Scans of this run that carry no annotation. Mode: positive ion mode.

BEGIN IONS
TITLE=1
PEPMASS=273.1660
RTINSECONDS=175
82.945 62
95.047 73
124.993 82
128.066 84
168.999 53
196.911 51
211.980 84
230.130 62
258.926 53
266.867 68
271.148 59
273.167 999
END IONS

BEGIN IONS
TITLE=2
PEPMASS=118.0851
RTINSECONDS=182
85.945 41
118.086 999
END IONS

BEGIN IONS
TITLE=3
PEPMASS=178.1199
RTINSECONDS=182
91.054 94
116.967 67
118.085 70
120.055 100
127.979 52
136.929 79
143.087 58
167.912 64
173.018 100
178.122 999
END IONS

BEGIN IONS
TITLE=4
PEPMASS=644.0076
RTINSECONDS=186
185.102 124
230.924 89
291.941 67
307.956 64
331.078 64
363.436 108
382.952 111
394.860 57
397.221 108
458.971 95
472.939 86
511.863 70
518.920 95
602.028 57
610.019 95
621.387 67
622.042 83
622.880 115
641.005 188
642.295 51
644.015 999
END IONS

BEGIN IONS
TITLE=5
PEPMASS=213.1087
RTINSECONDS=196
89.059 50
113.104 84
172.946 63
186.148 55
195.123 155
213.108 999
END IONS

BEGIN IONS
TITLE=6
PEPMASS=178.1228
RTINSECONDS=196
117.932 55
119.048 172
120.049 90
150.018 74
162.058 82
167.026 66
178.121 999
END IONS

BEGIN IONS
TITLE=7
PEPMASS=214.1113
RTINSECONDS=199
84.958 999
121.028 270
139.072 317
167.007 618
169.944 396
190.966 270
209.198 270
END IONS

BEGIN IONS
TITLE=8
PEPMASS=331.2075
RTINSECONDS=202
80.054 46
86.094 27
123.084 42
179.872 33
205.075 25
222.100 17
227.202 33
230.941 17
233.805 31
237.010 16
239.012 23
250.935 19
251.182 26
255.104 40
290.968 22
306.203 26
307.210 41
320.175 24
325.068 33
325.872 24
329.191 171
331.208 999
END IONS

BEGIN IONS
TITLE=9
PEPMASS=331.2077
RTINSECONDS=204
84.960 16
120.064 22
150.974 25
209.120 23
227.201 20
247.048 17
262.982 23
280.138 30
282.026 26
293.159 23
308.897 25
309.896 18
312.817 18
313.199 19
320.078 20
321.384 21
325.978 31
328.342 20
328.731 28
328.864 21
329.132 17
329.194 160
331.209 999
END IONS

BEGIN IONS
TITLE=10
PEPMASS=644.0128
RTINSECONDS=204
146.101 68
253.064 78
268.982 81
295.006 59
312.836 50
316.828 87
326.833 65
345.109 96
357.941 65
380.981 53
440.731 74
497.141 56
505.781 68
508.748 56
508.842 56
513.740 50
527.899 59
562.034 53
569.037 59
578.448 87
582.043 71
587.973 56
596.017 65
600.759 74
602.028 105
603.032 68
607.985 87
615.675 78
644.012 999
END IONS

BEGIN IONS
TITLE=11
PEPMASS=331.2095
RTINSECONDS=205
83.020 62
143.975 43
152.015 64
155.100 62
158.933 52
191.036 119
215.855 52
228.972 83
261.113 55
266.020 59
284.992 52
329.195 238
331.208 999
END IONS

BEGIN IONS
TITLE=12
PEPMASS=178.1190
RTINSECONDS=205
91.052 71
118.919 42
119.048 173
178.121 999
END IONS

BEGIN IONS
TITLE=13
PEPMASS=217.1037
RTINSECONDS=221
85.067 106
151.937 106
169.992 85
191.784 47
193.081 65
194.940 203
201.092 77
210.956 53
212.949 68
217.104 999
END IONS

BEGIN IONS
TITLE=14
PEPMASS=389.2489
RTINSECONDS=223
117.994 55
133.032 57
154.944 46
190.091 55
214.081 77
215.054 39
251.007 46
255.194 46
267.914 43
277.935 84
309.954 64
313.205 48
329.267 68
334.279 59
346.093 57
349.038 77
351.936 52
366.004 71
367.205 41
379.019 66
387.349 50
389.250 999
END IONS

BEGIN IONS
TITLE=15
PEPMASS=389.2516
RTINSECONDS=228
119.087 90
188.002 101
197.099 76
217.196 63
228.915 90
232.993 65
243.939 52
288.839 46
306.767 65
325.900 60
337.223 87
370.902 60
371.031 68
371.148 44
387.206 63
387.239 188
389.250 999
END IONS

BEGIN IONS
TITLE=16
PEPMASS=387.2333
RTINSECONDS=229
117.090 83
125.094 99
130.069 103
159.046 111
162.982 83
185.995 74
189.092 91
218.069 215
233.165 120
266.909 70
269.105 78
277.055 83
278.868 66
283.049 136
286.867 111
286.984 107
294.945 149
304.814 103
322.016 91
340.028 70
364.008 169
364.063 103
366.990 103
384.021 107
385.129 145
385.217 78
387.237 999
END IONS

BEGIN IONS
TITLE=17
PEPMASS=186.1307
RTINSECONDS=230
75.027 44
84.961 48
93.034 50
109.101 46
114.974 44
127.094 236
139.075 50
143.088 68
144.986 50
145.102 204
145.937 48
146.081 50
163.116 999
164.993 44
166.113 56
167.078 58
179.976 40
181.064 60
181.125 518
186.130 150
END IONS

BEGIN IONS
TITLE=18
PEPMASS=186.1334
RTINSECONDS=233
83.087 41
89.039 41
93.035 24
102.968 34
108.955 52
122.067 41
124.120 31
125.061 38
127.093 172
128.094 77
130.941 32
138.955 38
145.103 393
163.005 28
163.115 999
181.086 41
181.125 334
182.126 44
END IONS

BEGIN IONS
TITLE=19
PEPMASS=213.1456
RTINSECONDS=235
143.992 50
149.943 52
152.953 57
159.117 76
189.089 57
191.096 64
191.972 71
195.121 88
195.145 52
213.143 999
END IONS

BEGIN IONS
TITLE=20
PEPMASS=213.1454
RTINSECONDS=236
83.062 53
84.953 63
91.046 78
95.084 61
125.988 93
133.084 119
149.943 43
150.071 81
155.969 48
172.951 63
188.919 45
188.963 55
195.123 50
195.140 53
196.113 66
201.887 55
213.145 999
END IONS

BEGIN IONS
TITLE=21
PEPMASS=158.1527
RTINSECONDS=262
102.090 69
106.990 123
114.969 66
117.953 60
131.086 104
139.960 47
146.083 88
153.957 110
158.154 999
END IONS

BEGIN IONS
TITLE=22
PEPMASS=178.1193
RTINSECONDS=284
119.049 125
149.022 86
149.071 70
172.955 49
173.019 70
178.122 999
END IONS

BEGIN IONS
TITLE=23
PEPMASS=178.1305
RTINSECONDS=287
91.053 648
100.996 666
119.049 999
124.026 666
126.959 455
131.087 508
133.100 508
136.969 455
151.068 315
154.937 386
END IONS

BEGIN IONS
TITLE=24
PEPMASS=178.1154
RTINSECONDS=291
119.047 999
128.937 255
136.932 392
END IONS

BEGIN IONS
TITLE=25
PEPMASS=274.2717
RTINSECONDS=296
106.088 104
118.920 58
174.907 79
197.089 88
250.057 76
253.023 122
256.236 88
256.272 55
274.273 999
END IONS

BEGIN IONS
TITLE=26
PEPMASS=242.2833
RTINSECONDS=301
85.100 125
180.179 75
195.026 58
242.280 999
END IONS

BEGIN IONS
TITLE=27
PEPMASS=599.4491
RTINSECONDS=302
101.096 63
116.079 73
117.090 999
123.041 56
164.929 39
175.105 56
175.131 245
176.144 68
188.026 44
231.142 46
233.172 352
291.212 49
306.051 46
323.174 49
329.162 65
341.160 53
344.921 68
349.259 75
350.249 58
368.268 75
369.974 46
394.992 41
408.302 70
425.298 58
441.009 53
443.012 39
449.988 46
531.693 39
537.300 61
542.063 53
544.206 61
551.618 51
553.006 90
553.761 63
END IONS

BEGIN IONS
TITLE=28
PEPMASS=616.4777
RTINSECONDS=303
118.009 250
164.959 280
167.936 265
185.953 416
194.976 272
207.981 348
225.927 356
227.926 507
233.185 363
243.941 469
244.923 424
245.941 431
246.919 636
247.929 439
248.912 386
250.909 620
267.948 522
269.935 492
274.933 492
286.945 310
287.944 454
288.931 325
289.945 303
290.932 303
311.955 325
317.734 280
331.957 454
332.941 363
351.961 484
371.970 257
391.966 257
393.969 999
411.977 280
475.992 545
539.998 863
572.966 348
END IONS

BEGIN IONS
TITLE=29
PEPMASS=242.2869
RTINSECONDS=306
109.096 70
142.943 64
175.979 58
176.982 96
219.910 52
242.283 999
END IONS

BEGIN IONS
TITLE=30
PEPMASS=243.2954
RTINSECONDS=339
85.101 999
113.135 223
147.964 137
161.979 252
175.013 194
END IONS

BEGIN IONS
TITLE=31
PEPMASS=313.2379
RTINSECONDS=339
85.022 64
106.035 57
109.100 96
117.936 124
139.071 67
149.132 131
151.067 73
185.115 51
198.918 77
238.890 61
240.061 131
259.099 54
267.124 83
267.230 128
268.237 134
273.145 64
279.220 61
308.887 83
313.234 999
END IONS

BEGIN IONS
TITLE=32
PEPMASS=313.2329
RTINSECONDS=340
95.082 68
140.959 58
156.010 47
193.101 54
211.167 61
229.042 31
233.218 47
240.069 61
267.227 103
268.101 50
279.153 45
279.232 50
293.031 34
293.186 40
295.042 38
313.233 999
END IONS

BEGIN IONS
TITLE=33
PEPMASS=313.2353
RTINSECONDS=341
95.086 54
139.080 95
165.125 118
194.984 69
211.173 79
231.226 95
248.880 54
248.926 41
250.938 54
253.162 46
254.130 43
267.233 100
277.214 54
279.227 54
291.041 51
308.897 66
311.219 125
313.234 999
END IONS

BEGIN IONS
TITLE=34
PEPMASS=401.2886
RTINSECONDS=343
105.033 88
115.959 104
117.067 96
123.115 70
133.966 70
236.144 94
250.909 57
285.144 57
301.857 78
318.903 86
365.744 47
368.002 78
376.998 42
399.265 75
401.290 999
END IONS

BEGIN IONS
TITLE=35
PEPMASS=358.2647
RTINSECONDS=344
169.141 500
177.169 357
189.166 446
191.139 571
193.132 803
201.093 999
203.136 339
289.133 553
312.890 464
333.298 392
347.847 500
356.361 589
358.270 785
END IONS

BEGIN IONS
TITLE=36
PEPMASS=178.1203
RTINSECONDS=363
88.953 54
91.053 44
119.052 190
130.924 47
147.079 84
178.122 999
END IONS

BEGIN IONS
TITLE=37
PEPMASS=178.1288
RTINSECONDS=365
91.054 999
119.048 891
149.022 599
173.992 363
END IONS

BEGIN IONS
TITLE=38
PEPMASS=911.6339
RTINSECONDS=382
80.912 35
184.075 51
391.058 46
482.739 46
550.764 49
558.739 42
610.081 57
669.709 40
703.031 44
707.099 44
744.963 40
773.479 51
773.974 64
792.466 40
793.997 51
874.934 42
888.996 37
907.681 44
908.675 119
909.031 35
911.628 999
END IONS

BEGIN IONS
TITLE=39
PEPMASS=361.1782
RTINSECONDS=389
77.004 117
86.104 87
145.020 50
158.095 77
269.112 62
296.199 47
315.235 89
329.139 40
332.173 69
342.231 59
343.246 72
345.237 59
357.711 47
359.213 45
359.258 59
359.372 62
361.175 999
END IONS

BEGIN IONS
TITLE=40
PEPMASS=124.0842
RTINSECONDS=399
84.054 56
113.961 43
116.966 54
124.085 999
END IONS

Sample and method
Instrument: maXis
Study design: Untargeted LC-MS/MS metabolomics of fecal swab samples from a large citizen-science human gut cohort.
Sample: run type: blank
Project: AmericanGut3K dataset
